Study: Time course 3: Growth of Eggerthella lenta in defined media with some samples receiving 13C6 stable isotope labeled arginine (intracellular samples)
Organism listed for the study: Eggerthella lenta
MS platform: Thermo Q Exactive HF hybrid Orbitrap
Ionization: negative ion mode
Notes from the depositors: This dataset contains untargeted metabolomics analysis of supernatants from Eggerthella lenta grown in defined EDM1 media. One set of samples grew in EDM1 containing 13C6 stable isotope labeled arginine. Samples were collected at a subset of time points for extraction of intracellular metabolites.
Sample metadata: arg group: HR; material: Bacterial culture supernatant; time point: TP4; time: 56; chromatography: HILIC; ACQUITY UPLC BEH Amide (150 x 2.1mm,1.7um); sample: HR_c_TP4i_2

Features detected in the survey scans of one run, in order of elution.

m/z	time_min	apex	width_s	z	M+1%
301.9172	1.29	2.9e4	7	-	-
174.9263	1.29	2.0e4	6	-	-
145.0871	1.30	1.9e5	2	-	-
69.0062	1.30	1.8e5	6	-	-
91.0194	1.30	5.5e4	8	-	-
202.9982	1.30	3.4e4	9	-	-
343.8677	1.30	3.0e4	10	-	-
262.9118	1.30	2.2e4	6	-	-
256.9207	1.30	1.7e4	7	-	-
100.0041	1.30	1.6e4	7	-	-
232.7641	1.32	3.1e4	10	-	-
277.9066	1.32	2.5e4	11	-	-
212.9109	1.33	2.1e5	5	-	-
241.9138	1.33	2.0e5	6	-	-
215.1289	1.33	2.0e5	2	-	-
367.9067	1.33	2.0e5	5	1	19
393.8941	1.33	1.9e5	3	-	-
326.9035	1.33	1.7e5	5	-	-
264.9346	1.33	1.6e5	3	-	-
530.8659	1.33	1.5e5	3	-	-
318.8717	1.33	1.4e5	3	-	-
288.9005	1.33	1.4e5	5	-	-
333.8387	1.33	1.2e5	9	-	-
401.8858	1.33	1.2e5	3	-	-
398.8870	1.33	1.1e5	3	-	-
154.9739	1.33	9.7e4	3	-	-
411.8551	1.33	9.5e4	5	-	-
392.8956	1.33	9.4e4	3	-	-
231.8850	1.33	8.5e4	5	-	-
297.1531	1.33	7.5e4	5	-	-
112.6479	1.33	7.2e4	4	-	-
403.8835	1.33	6.6e4	3	-	-
152.9782	1.33	6.0e4	3	-	-
347.8896	1.33	5.9e4	5	-	-
417.8548	1.33	5.6e4	5	-	-
275.8244	1.33	5.3e4	4	-	-
377.0341	1.33	4.7e4	9	-	-
180.9731	1.33	4.6e4	8	-	-
260.9164	1.33	4.6e4	7	-	-
413.8521	1.33	4.5e4	5	-	-
341.8982	1.33	4.2e4	5	-	-
342.8969	1.33	4.2e4	5	-	-
328.9040	1.33	4.0e4	6	-	-
361.8728	1.33	3.9e4	3	-	-
255.9294	1.33	3.3e4	9	-	-
438.8739	1.33	3.1e4	3	-	-
242.9140	1.33	2.8e4	5	-	-
404.8468	1.33	2.8e4	9	-	-
430.8629	1.33	2.8e4	8	-	-
360.8580	1.33	2.5e4	7	-	-
142.9290	1.33	2.4e4	22	-	-
407.1690	1.33	2.4e4	7	-	-
214.9260	1.33	2.2e4	5	-	-
191.0006	1.33	2.2e4	19	-	-
356.1693	1.34	1.5e5	3	-	-
238.8584	1.34	1.2e5	8	-	-
240.8555	1.34	7.6e4	9	-	-
335.8357	1.34	7.5e4	9	-	-
297.9247	1.34	5.4e4	8	-	-
197.8081	1.34	5.3e4	6	-	-
351.8437	1.34	5.0e4	4	-	-
485.8421	1.34	4.7e4	4	-	-
342.1016	1.34	4.2e4	2	-	-
273.8274	1.34	3.9e4	5	-	-
303.9135	1.34	3.7e4	7	-	-
271.9242	1.34	3.6e4	6	-	-
271.0163	1.34	3.2e4	5	-	-
405.0293	1.34	2.4e4	8	-	-
407.8258	1.34	2.0e4	9	-	-
267.8744	1.35	1.5e5	10	-	-
283.8562	1.35	3.9e4	8	-	-
88.0041	1.35	3.1e4	119	-	-
101.9810	1.36	2.1e4	5	-	-
234.7616	1.36	1.8e4	6	-	-
145.9237	1.38	5.0e4	19	-	-
248.8873	1.38	3.7e4	9	-	-
112.9993	1.38	3.3e4	11	-	-
328.2319	1.38	3.1e4	5	-	-
128.0717	1.38	2.4e4	19	-	-
321.8724	1.38	2.2e4	34	-	-
145.0700	1.38	1.4e4	6	-	-
108.9356	1.39	2.1e4	37	-	-
237.9031	1.39	2.1e4	4	-	-
213.1134	1.39	1.7e4	4	-	-
127.0149	1.39	1.5e4	15	-	-
198.0021	1.39	1.5e4	4	-	-
183.0663	1.39	1.5e4	3	-	-
165.0013	1.39	1.4e4	10	-	-
90.9884	1.40	5.2e4	12	-	-
91.0202	1.40	4.5e4	8	-	-
190.9788	1.40	2.9e4	10	-	-
190.9379	1.40	2.0e4	8	-	-
125.0244	1.40	1.9e4	4	-	-
185.0933	1.40	1.3e4	10	-	-
201.0770	1.42	2.4e4	5	-	-
212.0634	1.42	2.2e4	40	-	-
231.9181	1.42	2.0e4	4	-	-
117.9191	1.42	1.5e4	21	-	-
193.9323	1.42	1.4e4	37	-	-
112.0405	1.44	1.5e4	33	-	-
